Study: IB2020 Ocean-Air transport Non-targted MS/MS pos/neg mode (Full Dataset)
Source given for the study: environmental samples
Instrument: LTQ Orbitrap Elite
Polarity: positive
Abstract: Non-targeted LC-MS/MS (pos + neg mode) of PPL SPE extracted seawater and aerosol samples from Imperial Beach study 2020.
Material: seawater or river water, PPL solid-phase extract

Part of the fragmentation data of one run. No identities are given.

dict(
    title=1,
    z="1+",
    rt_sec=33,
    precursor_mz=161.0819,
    peak_list={103.0233: 6, 105.0693: 3, 121.0339: 3, 131.0181: 5, 133.0336: 100, 133.0640: 4, 133.1003: 4, 134.9976: 5, 147.0093: 7, 149.0067: 4, 151.0441: 39, 153.0084: 4, 156.0148: 13, 156.0496: 9}
)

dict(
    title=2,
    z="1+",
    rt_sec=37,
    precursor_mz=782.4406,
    peak_list={80.9472: 23, 196.8638: 21, 198.8610: 26, 254.8223: 58, 256.8193: 100, 258.8163: 39, 312.7806: 12, 314.7775: 30, 316.7743: 17, 370.7386: 9, 372.7358: 28, 374.7324: 25, 430.6940: 11, 432.6906: 13}
)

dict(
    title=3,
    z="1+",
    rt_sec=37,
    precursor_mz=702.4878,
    peak_list={80.9471: 45, 82.9441: 18, 196.8638: 17, 198.8609: 20, 234.8248: 16, 254.8217: 17, 256.8190: 36, 258.8161: 14, 290.7860: 33, 292.7830: 100, 294.7801: 81, 296.7773: 14, 350.7412: 34, 352.7383: 37}
)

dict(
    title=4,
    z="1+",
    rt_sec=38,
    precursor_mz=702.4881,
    peak_list={80.9472: 52, 82.9442: 18, 196.8639: 16, 198.8609: 19, 234.8248: 17, 254.8215: 20, 256.8194: 34, 258.8161: 15, 290.7862: 29, 292.7832: 100, 294.7803: 72, 296.7775: 14, 350.7415: 33, 352.7384: 35}
)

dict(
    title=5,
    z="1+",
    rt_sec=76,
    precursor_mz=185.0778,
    peak_list={99.0440: 1, 111.0439: 1, 125.0590: 1, 139.0753: 1, 141.0205: 2, 142.0775: 1, 143.0858: 1, 153.0549: 1, 157.0649: 1, 157.1011: 2, 167.0661: 1, 170.1088: 1, 175.0450: 1, 185.0780: 100}
)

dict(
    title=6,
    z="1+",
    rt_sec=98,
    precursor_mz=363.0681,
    peak_list={142.9376: 2, 243.1192: 6, 278.1115: 1, 283.1136: 2, 301.1144: 1, 303.0944: 1, 317.1129: 1, 319.1281: 1, 335.1254: 1, 345.0605: 1, 345.1037: 3, 345.1424: 1, 363.0670: 100}
)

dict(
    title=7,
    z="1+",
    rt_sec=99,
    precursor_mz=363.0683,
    peak_list={142.9377: 1, 243.1191: 6, 278.1123: 1, 283.1131: 2, 317.1093: 1, 319.1259: 1, 345.1047: 2, 345.1425: 1, 363.0679: 100}
)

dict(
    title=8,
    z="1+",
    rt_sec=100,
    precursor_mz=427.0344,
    peak_list={212.0544: 3, 213.0858: 3, 239.1008: 2, 241.1166: 3, 244.0805: 4, 253.1168: 3, 257.0749: 3, 269.1119: 71, 271.1274: 28, 283.1271: 3, 285.1065: 6, 299.1221: 12, 300.1300: 6, 427.0339: 100}
)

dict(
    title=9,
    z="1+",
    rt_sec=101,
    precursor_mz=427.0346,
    peak_list={203.0781: 2, 212.0542: 3, 213.0862: 2, 241.1174: 3, 244.0802: 4, 253.1166: 2, 257.0756: 2, 269.1117: 70, 271.1273: 28, 283.1274: 3, 285.1064: 5, 299.1220: 10, 300.1299: 6, 427.0337: 100}
)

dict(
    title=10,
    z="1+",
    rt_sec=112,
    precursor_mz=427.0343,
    peak_list={212.0539: 3, 213.0861: 3, 241.1167: 3, 244.0804: 4, 253.1171: 3, 257.0757: 3, 269.1118: 69, 271.1274: 27, 283.1274: 3, 285.1061: 5, 299.1221: 11, 300.1298: 5, 409.1111: 2, 427.0340: 100}
)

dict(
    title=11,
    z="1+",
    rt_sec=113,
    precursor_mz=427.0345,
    peak_list={212.0542: 3, 213.0861: 3, 239.1015: 2, 241.1168: 3, 244.0801: 4, 253.1173: 3, 257.0751: 2, 269.1117: 72, 271.1273: 29, 283.1265: 3, 285.1063: 6, 299.1221: 12, 300.1296: 5, 427.0338: 100}
)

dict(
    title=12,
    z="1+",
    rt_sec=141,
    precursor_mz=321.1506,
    peak_list={303.1400: 84, 304.1435: 8, 321.1501: 100}
)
